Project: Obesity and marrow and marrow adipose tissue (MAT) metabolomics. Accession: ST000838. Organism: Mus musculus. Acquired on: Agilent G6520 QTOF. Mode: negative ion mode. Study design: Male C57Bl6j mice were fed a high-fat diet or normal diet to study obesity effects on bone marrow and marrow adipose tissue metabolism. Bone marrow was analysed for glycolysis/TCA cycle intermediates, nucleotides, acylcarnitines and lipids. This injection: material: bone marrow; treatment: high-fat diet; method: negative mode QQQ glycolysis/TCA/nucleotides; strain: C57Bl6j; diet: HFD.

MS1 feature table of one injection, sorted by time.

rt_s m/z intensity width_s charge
1250 690.042 4.5e3 7 1
1250 111.016 1.6e3 9 -
1251 650.055 4.3e3 9 -
1251 666.029 3.7e3 9 -
1253 313.532 3.3e3 11 -
1253 1035.271 1.3e3 16 1
1253 516.044 1.2e3 11 -
1254 693.053 1.6e3 10 -
1254 134.047 1.3e3 14 -
1257 385.018 3.0e3 8 1
1257 400.994 1.8e3 9 -
1266 325.021 2.9e3 36 -
1266 462.271 1.3e3 110 -
1268 402.997 3.3e3 10 1
1269 345.093 1.5e3 15 -
1270 463.270 1.8e3 50 -
1271 247.042 2.9e3 89 -
1272 488.286 1.5e3 48 -
1274 195.811 1.3e3 32 -
1276 461.270 4.1e3 110 -
1278 747.366 2.2e3 11 2
1278 747.115 1.5e3 8 1
1278 996.489 1.2e3 11 3
1281 345.091 1.4e3 50 -
1281 173.958 1.3e3 68 -
1281 444.243 1.3e3 70 -
1282 489.280 2.6e3 131 -
1282 747.616 1.6e3 12 -
1286 268.902 1.4e3 67 -
1287 668.086 5.8e3 11 1
1287 333.043 3.4e3 9 -
1288 333.538 2.1e3 10 2
1288 689.077 1.9e3 10 -
1288 333.047 1.8e3 12 -
1290 690.069 1.3e3 11 1
1291 504.001 2.5e3 9 -
1291 483.983 2.1e3 9 -
1292 448.006 5.6e3 10 1
1292 463.981 5.2e3 9 1
1292 485.979 1.6e3 9 -
